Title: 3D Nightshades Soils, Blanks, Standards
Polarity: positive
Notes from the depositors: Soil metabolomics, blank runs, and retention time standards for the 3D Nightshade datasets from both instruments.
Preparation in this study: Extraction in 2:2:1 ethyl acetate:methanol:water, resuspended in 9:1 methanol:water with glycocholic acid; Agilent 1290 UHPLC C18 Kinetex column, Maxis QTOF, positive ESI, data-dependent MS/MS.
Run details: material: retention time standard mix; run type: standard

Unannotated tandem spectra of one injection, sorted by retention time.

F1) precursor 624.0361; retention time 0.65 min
289.9474; 3
331.9546; 4
349.9655; 2
393.9687; 5
413.9740; 3
415.9764; 3
455.9837; 4
457.9831; 3
475.9936; 4
477.9882; 7
540.0043; 18
558.0110; 5
622.0280; 100
624.0291; 4

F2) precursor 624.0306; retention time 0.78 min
269.9346; 2
331.9543; 3
333.9462; 4
393.9691; 3
413.9751; 3
415.9711; 4
455.9849; 4
475.9894; 5
477.9890; 8
540.0066; 12
558.0181; 6
622.0285; 100
624.0305; 4

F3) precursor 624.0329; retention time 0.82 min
311.9444; 2
351.9612; 4
393.9706; 4
415.9731; 3
455.9848; 6
475.9947; 4
477.9877; 7
540.0045; 14
541.0087; 3
558.0120; 5
622.0287; 100
624.0347; 2

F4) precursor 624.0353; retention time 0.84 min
289.9446; 3
351.9561; 2
371.9669; 3
393.9727; 3
413.9756; 3
415.9744; 3
455.9890; 3
475.9895; 3
477.9892; 8
540.0069; 17
541.0056; 3
558.0184; 7
622.0288; 100
624.0385; 4

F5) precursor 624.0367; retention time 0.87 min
269.9379; 2
331.9537; 3
351.9610; 2
393.9706; 5
413.9728; 3
415.9760; 2
455.9844; 5
475.9908; 4
477.9870; 7
540.0056; 17
541.0066; 4
558.0186; 4
622.0292; 100
624.0317; 4

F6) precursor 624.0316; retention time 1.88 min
287.9501; 3
331.9509; 3
393.9709; 2
413.9752; 3
415.9709; 3
455.9891; 3
475.9948; 4
477.9904; 7
540.0046; 15
541.0026; 3
558.0179; 5
622.0286; 100
624.0331; 4

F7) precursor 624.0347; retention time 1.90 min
125.9901; 3
331.9534; 2
393.9700; 7
413.9773; 3
415.9726; 2
455.9878; 6
475.9908; 4
477.9878; 7
540.0038; 17
541.0082; 3
558.0183; 6
622.0284; 100
624.0336; 3

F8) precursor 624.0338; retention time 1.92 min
331.9521; 2
351.9602; 2
393.9688; 4
413.9769; 2
415.9687; 4
455.9892; 5
457.9828; 3
475.9932; 5
477.9885; 4
540.0049; 15
558.0161; 6
622.0296; 100
624.0306; 4

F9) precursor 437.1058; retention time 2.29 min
124.0859; 19
156.0099; 31
186.0323; 25
204.0434; 27
213.1131; 8
279.0904; 100
280.0933; 16
317.0389; 29
335.0497; 39
353.0590; 16
371.0699; 43
372.0708; 9
373.0679; 11
392.1554; 12

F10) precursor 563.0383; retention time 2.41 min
156.0115; 48
157.0154; 8
271.0314; 24
272.0356; 7
273.0275; 10
279.0911; 9
293.0141; 100
294.0117; 9
295.0128; 11
308.9795; 9
326.9876; 11
344.9992; 15
346.0008; 7
363.0091; 9

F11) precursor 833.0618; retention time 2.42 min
156.0109; 25
271.0322; 32
272.0320; 4
273.0287; 4
293.0144; 100
294.0157; 11
295.0100; 6
308.9789; 5
326.9890; 5
344.9997; 8
363.0098; 4
579.0027; 13
597.0131; 13
598.0157; 5

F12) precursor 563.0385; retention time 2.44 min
108.0434; 4
116.0273; 4
156.0103; 40
186.0303; 5
271.0331; 25
273.0261; 6
293.0134; 100
294.0154; 13
295.0096; 13
308.9798; 11
326.9918; 9
345.0019; 19
363.0095; 18
365.0102; 4

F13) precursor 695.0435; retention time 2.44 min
108.0437; 12
156.0108; 90
157.0145; 8
271.0317; 100
272.0340; 13
308.9786; 19
326.9886; 20
344.9985; 32
363.0098; 21
579.0012; 35
580.0043; 9
597.0140; 34
598.0123; 14
599.0120; 10

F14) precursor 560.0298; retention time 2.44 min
108.0446; 8
156.0108; 96
271.0311; 84
272.0339; 15
293.0135; 100
294.0152; 9
308.9781; 27
309.9842; 7
310.9755; 8
326.9913; 19
344.9996; 38
346.0025; 12
363.0099; 22
364.0131; 7

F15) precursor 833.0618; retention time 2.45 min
156.0107; 15
271.0316; 14
293.0142; 100
294.0154; 9
295.0104; 7
308.9770; 3
311.0232; 2
326.9887; 4
344.9985; 5
363.0109; 2
579.0026; 6
597.0139; 7
598.0151; 2

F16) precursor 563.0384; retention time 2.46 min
92.0499; 3
108.0437; 4
156.0098; 31
271.0306; 17
272.0367; 5
273.0240; 4
279.0886; 3
293.0129; 100
294.0167; 11
295.0115; 8
308.9804; 6
326.9871; 13
344.9985; 14
363.0082; 9

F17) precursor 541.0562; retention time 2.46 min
108.0439; 9
116.0258; 3
156.0109; 94
157.0141; 9
158.0085; 4
271.0314; 100
272.0331; 13
273.0273; 6

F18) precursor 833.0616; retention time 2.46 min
271.0327; 3
293.0136; 100
294.0175; 14
295.0095; 11
311.0253; 4

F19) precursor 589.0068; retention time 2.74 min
108.0440; 3
156.0104; 25
285.0196; 16
286.0211; 4
287.0175; 4
307.0018; 100
308.0052; 11
309.0001; 13
322.9673; 7
340.9764; 8
358.9879; 8
360.9860; 4
376.9973; 6
378.9937; 4

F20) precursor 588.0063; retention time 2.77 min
156.0102; 10
285.0184; 11
287.0197; 9
301.0715; 10
302.0727; 7
307.0016; 100
308.0039; 6
322.9590; 4
340.9790; 5
342.9792; 5
358.9868; 12
376.9989; 8

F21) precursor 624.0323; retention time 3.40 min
289.9405; 3
329.9519; 3
331.9529; 3
393.9696; 5
413.9760; 3
415.9710; 3
455.9861; 6
475.9925; 5
477.9894; 9
540.0051; 15
541.0128; 3
558.0127; 5
622.0285; 100
624.0311; 4

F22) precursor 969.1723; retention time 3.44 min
311.0808; 21
312.0825; 5
349.0269; 27
350.0330; 5
367.0381; 46
368.0436; 7
385.0488; 91
386.0509; 11
387.0479; 6
513.0683; 8
513.5726; 6
659.1012; 100
660.1017; 25
661.0981; 19

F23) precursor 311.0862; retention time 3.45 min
92.0496; 8
108.0452; 45
154.0611; 17
155.0684; 16
156.0121; 90
156.0785; 100
157.0137; 7
157.0795; 15
173.0582; 12
218.0229; 38
230.0799; 10
245.1036; 48
246.1058; 6
311.0826; 65

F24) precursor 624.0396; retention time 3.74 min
133.0858; 2
331.9512; 2
351.9586; 3
353.9539; 2
393.9711; 3
415.9721; 2
455.9902; 4
475.9932; 4
477.9896; 11
540.0037; 11
541.0135; 2
558.0175; 4
622.0290; 100

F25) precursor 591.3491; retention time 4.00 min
117.0696; 3
191.0849; 2
233.1322; 12
234.1336; 3
278.1903; 100
279.1935; 17

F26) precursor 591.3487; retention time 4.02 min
105.0703; 2
117.0700; 3
233.1313; 15
234.1348; 2
278.1903; 100
279.1935; 19

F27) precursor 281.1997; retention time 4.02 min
105.0698; 20
117.0697; 25
118.0730; 18
156.0882; 15
179.0826; 15
180.0880; 13
191.0850; 21
192.0890; 49
205.0984; 21
206.1041; 25
219.1122; 33
233.1321; 21
234.1360; 100
279.1939; 90

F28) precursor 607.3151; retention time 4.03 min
102.0657; 4
117.0700; 4
133.0852; 5
144.0732; 4
146.0929; 2
177.1115; 4
191.0831; 5
205.1001; 5
233.1323; 14
234.1357; 4
254.1378; 3
278.1892; 100
279.1931; 21

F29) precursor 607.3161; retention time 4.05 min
91.0534; 2
105.0678; 2
133.0863; 3
191.0862; 4
205.1053; 2
233.1324; 17
234.1346; 3
278.1895; 100
279.1932; 17
280.1951; 3

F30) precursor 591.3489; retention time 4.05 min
105.0690; 4
117.0686; 5
233.1314; 18
234.1338; 6
278.1896; 100
279.1916; 22
280.1976; 6

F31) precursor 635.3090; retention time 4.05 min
102.0660; 6
124.0801; 7
133.0862; 11
144.0749; 7
166.0880; 4
168.1049; 5
177.1115; 7
233.1315; 15
234.1354; 5
278.1895; 100
279.1926; 20
280.1967; 5
312.1218; 30

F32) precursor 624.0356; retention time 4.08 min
269.9353; 2
311.9459; 3
331.9538; 2
393.9688; 8
415.9738; 3
455.9885; 4
475.9925; 6
477.9897; 7
540.0034; 19
541.0010; 2
558.0162; 7
622.0293; 100
624.0352; 3

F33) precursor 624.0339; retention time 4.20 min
269.9331; 3
289.9441; 3
331.9584; 4
354.9330; 2
393.9698; 4
413.9763; 3
415.9740; 4
455.9887; 3
475.9928; 4
477.9891; 7
540.0043; 21
558.0173; 5
622.0287; 100
624.0305; 4

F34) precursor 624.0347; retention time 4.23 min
290.9233; 2
331.9528; 2
351.9578; 3
352.9423; 3
393.9737; 3
415.9705; 5
455.9873; 4
475.9878; 3
477.9920; 5
540.0043; 18
541.0079; 4
558.0160; 4
622.0276; 100
624.0283; 3

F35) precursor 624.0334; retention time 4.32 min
287.9494; 2
290.9248; 3
291.9378; 2
413.9814; 3
415.9677; 3
455.9857; 2
475.9924; 4
477.9903; 7
540.0042; 12
558.0165; 4
622.0284; 100
624.0281; 2

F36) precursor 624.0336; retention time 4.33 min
289.9444; 4
331.9510; 3
393.9697; 4
413.9741; 3
415.9721; 2
455.9836; 3
475.9926; 4
477.9878; 5
494.0004; 2
540.0045; 14
541.0044; 4
558.0112; 7
622.0297; 100
624.0286; 3

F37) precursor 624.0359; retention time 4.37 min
289.9438; 3
331.9535; 2
351.9616; 3
393.9686; 3
413.9755; 3
455.9884; 3
475.9898; 6
477.9869; 5
540.0059; 18
541.0067; 4
558.0151; 7
622.0291; 100
622.1731; 2
624.0306; 4

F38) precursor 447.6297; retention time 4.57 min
240.0697; 6
268.0952; 58
269.0995; 11
286.1069; 7
304.1006; 10
305.0799; 31
314.0861; 100
315.0866; 9
316.0837; 12
319.0914; 6
324.0641; 9
328.0996; 6
342.0670; 6
360.0745; 10

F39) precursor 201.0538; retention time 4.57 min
162.5271; 59
173.5578; 100
184.1102; 57
188.5659; 55
189.5441; 65
196.5518; 55
197.0521; 75

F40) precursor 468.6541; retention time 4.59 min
268.0956; 9
319.0954; 65
320.0966; 5
328.1014; 100
329.1034; 7
388.1046; 2
468.6527; 10

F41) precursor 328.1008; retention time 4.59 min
184.1113; 4
212.1061; 12
268.0951; 100
269.0974; 21
270.1018; 4
276.0910; 3
280.0598; 4
286.1072; 7
298.0744; 4
310.0726; 5
316.0839; 4
319.0937; 37
320.0961; 8
328.0991; 77

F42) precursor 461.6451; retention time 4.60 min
268.0958; 22
269.0991; 6
311.1062; 6
312.0890; 5
319.0944; 57
320.0965; 5
321.0933; 17
328.1006; 100
329.1008; 8
330.0951; 4
356.0755; 3
374.0896; 4
388.1060; 4

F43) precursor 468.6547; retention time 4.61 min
268.0955; 13
269.0980; 3
319.0956; 53
320.0985; 4
328.1014; 100
329.1028; 8
330.0998; 2
388.1052; 5
468.6530; 8

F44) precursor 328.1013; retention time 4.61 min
184.1116; 8
212.1058; 7
258.0792; 4
268.0953; 100
269.0982; 17
270.0963; 4
286.1046; 7
298.0731; 5
310.0760; 6
314.0851; 8
319.0942; 39
320.0954; 6
328.0984; 57

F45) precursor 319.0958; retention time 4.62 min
184.1111; 6
185.1156; 3
212.1063; 14
240.0661; 3
268.0958; 100
269.0978; 23
272.0954; 2
280.0648; 4
290.1058; 3
292.0857; 3
298.0749; 8
310.0720; 8
316.0858; 6
319.0941; 37

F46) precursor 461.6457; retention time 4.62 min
268.0962; 28
269.1010; 6
286.1051; 6
312.0870; 10
319.0960; 54
319.1618; 3
319.1961; 4
320.0976; 6
321.0927; 15
322.1024; 3
328.1012; 100
329.1018; 9
374.0911; 5
461.6503; 3

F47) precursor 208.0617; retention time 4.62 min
169.5387; 25
178.5411; 27
184.1130; 16
187.5478; 29
196.5545; 100
197.0503; 15

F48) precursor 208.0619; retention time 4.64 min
169.5351; 18
178.5433; 20
184.1089; 46
187.5474; 34
196.5544; 100
205.5549; 23

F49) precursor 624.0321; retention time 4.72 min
322.1025; 9
329.9535; 3
331.9540; 3
349.9680; 3
393.9677; 4
413.9781; 3
415.9714; 6
455.9883; 6
475.9891; 7
477.9897; 7
540.0043; 17
558.0155; 5
622.0284; 100
624.0328; 3

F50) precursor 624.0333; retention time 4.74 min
290.9257; 2
322.1064; 3
351.9591; 3
393.9703; 4
413.9759; 4
455.9894; 4
475.9941; 3
477.9907; 8
540.0081; 13
541.0084; 3
558.0192; 4
622.0294; 100
624.0352; 3

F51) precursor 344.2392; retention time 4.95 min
258.0806; 11
268.0962; 100
269.0979; 32
273.1360; 11
276.0886; 16
298.0733; 11
305.0811; 10
314.0861; 25
316.0839; 11
319.0967; 21
328.1004; 29
333.1113; 17
334.0995; 11
342.1166; 49

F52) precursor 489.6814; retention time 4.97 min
268.0974; 16
269.1006; 3
305.0813; 6
314.0863; 12
319.0969; 20
328.1023; 30
329.1048; 2
333.1132; 92
334.1143; 6
342.1191; 100
343.1203; 9
370.0954; 2
388.1075; 3
489.6790; 18

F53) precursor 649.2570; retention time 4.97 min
268.0975; 9
319.0970; 14
328.1027; 15
333.1139; 71
334.1152; 12
336.1263; 100
336.7248; 15
337.1260; 98
338.1275; 14
342.1187; 58
343.1204; 8
489.6804; 33
490.1817; 31
490.6820; 14

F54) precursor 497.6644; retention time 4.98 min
268.0971; 63
269.1001; 12
286.1063; 2
327.0828; 11
328.0836; 3
340.1003; 5
341.0994; 100
342.0999; 18
343.0978; 5
370.0740; 16
371.0763; 5
386.0681; 16
387.0724; 3
414.1006; 3

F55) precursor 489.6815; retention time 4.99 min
268.0975; 14
269.0995; 2
305.0810; 5
314.0872; 10
319.0972; 19
328.1030; 31
329.1039; 3
333.1139; 80
334.1152; 7
342.1194; 100
343.1206; 8
344.1151; 2
388.1089; 2
489.6794; 15

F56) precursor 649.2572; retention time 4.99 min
268.0971; 8
319.0970; 12
328.1025; 15
333.1139; 68
334.1147; 9
336.1263; 100
336.7248; 13
337.1260; 98
338.1270; 13
342.1189; 57
343.1203; 8
489.6796; 32
490.1814; 31
490.6822; 13

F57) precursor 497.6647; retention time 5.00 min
268.0973; 64
269.0991; 11
286.1070; 3
327.0834; 14
340.1009; 6
341.0989; 100
342.1005; 17
343.0987; 4
370.0737; 18
371.0749; 3
386.0690; 16
387.0700; 4
388.0700; 2
414.0995; 4

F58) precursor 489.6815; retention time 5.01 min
268.0974; 16
269.1004; 2
305.0807; 8
314.0867; 13
319.0970; 26
328.1029; 35
329.1043; 3
333.1134; 95
334.1149; 8
335.1091; 2
342.1190; 100
343.1202; 10
388.1072; 3
489.6794; 25

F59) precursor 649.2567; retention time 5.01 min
268.0971; 4
319.0968; 7
328.1020; 9
333.1129; 35
334.1143; 4
336.1249; 100
336.7225; 6
337.1252; 77
338.1267; 8
342.1182; 33
343.1201; 5
489.6790; 16
490.1807; 14
490.6806; 7

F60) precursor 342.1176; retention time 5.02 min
212.1046; 7
258.0817; 7
268.0965; 100
269.1001; 19
298.0714; 9
305.0815; 6
314.0848; 28
316.0859; 6
319.0978; 12
328.1017; 31
329.1036; 4
333.1115; 13
334.0967; 6
342.1169; 28

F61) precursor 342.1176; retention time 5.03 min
212.1070; 10
240.0716; 6
258.0803; 7
268.0965; 100
269.0991; 15
286.1097; 7
305.0826; 11
314.0858; 27
316.0820; 10
319.0961; 14
328.1015; 28
333.1097; 26
334.0985; 8
342.1167; 36

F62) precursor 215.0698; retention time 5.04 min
131.9274; 20
177.0470; 28
181.0434; 21
184.1103; 62
190.0504; 21
204.0624; 31
212.1070; 100

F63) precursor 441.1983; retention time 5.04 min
268.0966; 23
269.1024; 5
305.0797; 7
314.0856; 12
319.0953; 16
328.1009; 32
329.1020; 5
333.1120; 60
334.1142; 8
342.1169; 100
343.1201; 10
370.0931; 5
398.0882; 6
416.1016; 8

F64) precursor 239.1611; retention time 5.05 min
163.0301; 17
172.0377; 17
184.1132; 22
186.0492; 16
190.0474; 68
195.0575; 29
204.0630; 100
206.0598; 18
212.1050; 33
213.0670; 18
215.0689; 40
239.1604; 17

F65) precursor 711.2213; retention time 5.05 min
316.0873; 4
336.1203; 16
337.1248; 14
346.0978; 5
388.0665; 7
390.1010; 4
398.0893; 79
399.0954; 17
400.0962; 4
416.1002; 100
417.1056; 21

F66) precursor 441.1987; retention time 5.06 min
268.0968; 21
269.0984; 3
305.0792; 6
314.0856; 13
316.0837; 3
319.0960; 16
320.0951; 2
328.1014; 36
329.1035; 2
333.1120; 68
334.1130; 5
342.1174; 100
343.1197; 12
388.1061; 4

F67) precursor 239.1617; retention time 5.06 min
190.0484; 58
195.0558; 38
204.0627; 100
212.1055; 46
215.0681; 40
239.1613; 78

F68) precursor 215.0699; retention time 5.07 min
111.1166; 100
129.1258; 20
162.0912; 50
184.1123; 17
204.0630; 35
212.1054; 40
215.0723; 20

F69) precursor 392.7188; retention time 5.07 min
111.1191; 12
149.0231; 15
204.0647; 22
239.0823; 18
250.1113; 16
259.1183; 17
268.0963; 35
285.1347; 12
294.1387; 45
316.0866; 13
336.1261; 13
370.0962; 66
388.1063; 100
389.1105; 16

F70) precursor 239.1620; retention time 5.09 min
184.1132; 26
190.0504; 47
204.0608; 33
215.0686; 40
239.1604; 100

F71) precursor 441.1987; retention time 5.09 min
268.0961; 22
269.0996; 4
305.0786; 7
314.0860; 13
319.0950; 15
320.0987; 3
328.1019; 33
333.1118; 65
334.1118; 7
335.1068; 2
342.1177; 100
343.1195; 8
370.0934; 3
388.1060; 5

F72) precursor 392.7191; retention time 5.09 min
111.1145; 20
149.0232; 29
204.0625; 23
239.0827; 22
240.0694; 16
250.1130; 17
259.1162; 14
268.0963; 44
276.0965; 22
294.1392; 47
336.1205; 31
370.0958; 73
371.0963; 24
388.1073; 100

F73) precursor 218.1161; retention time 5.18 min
133.9265; 22
162.0881; 52
212.1063; 22
218.1160; 100

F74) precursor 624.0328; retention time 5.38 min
331.9547; 5
351.9606; 3
393.9711; 5
413.9774; 4
415.9705; 3
455.9894; 4
475.9903; 5
477.9915; 7
478.9888; 3
540.0052; 14
541.0034; 3
558.0136; 7
622.0291; 100
624.0343; 5

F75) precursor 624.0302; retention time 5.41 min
274.9352; 2
331.9528; 4
393.9700; 3
395.9626; 2
413.9770; 3
415.9745; 4
455.9865; 4
475.9910; 5
477.9847; 9
540.0056; 15
541.0042; 2
558.0174; 9
622.0288; 100
624.0339; 3

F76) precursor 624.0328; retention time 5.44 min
289.9473; 3
331.9525; 3
353.9550; 3
393.9712; 3
413.9764; 3
415.9669; 3
455.9847; 3
457.9817; 3
475.9917; 4
477.9883; 7
540.0050; 12
558.0103; 6
622.0272; 100
624.0377; 3

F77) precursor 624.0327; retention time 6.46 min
292.9202; 3
311.9451; 2
353.9611; 2
354.9318; 2
393.9685; 5
413.9796; 5
415.9725; 3
455.9851; 4
477.9878; 7
540.0064; 15
541.0065; 4
558.0169; 7
622.0286; 100
624.0388; 3

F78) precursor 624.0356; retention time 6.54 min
290.9225; 3
331.9525; 4
353.9617; 3
393.9660; 3
411.9855; 3
413.9772; 3
415.9733; 5
455.9863; 2
475.9971; 4
477.9858; 9
540.0023; 15
541.0074; 4
558.0158; 7
622.0282; 100

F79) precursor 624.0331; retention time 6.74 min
289.9404; 3
309.9572; 3
331.9509; 4
393.9696; 5
413.9739; 6
415.9733; 3
455.9886; 3
475.9942; 3
477.9865; 8
540.0054; 19
541.0094; 4
558.0215; 5
622.0272; 100
624.0316; 4

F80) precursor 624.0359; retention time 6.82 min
331.9513; 3
393.9676; 4
413.9802; 2
415.9748; 3
416.9539; 3
455.9875; 5
457.9832; 2
475.9904; 4
477.9915; 7
540.0042; 15
558.0162; 8
622.0282; 100
624.0338; 4

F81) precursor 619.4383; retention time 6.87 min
393.9715; 24
413.9760; 16
415.9734; 17
455.9824; 17
476.0011; 19
477.9851; 32
540.0031; 100
558.0157; 33
619.4412; 43
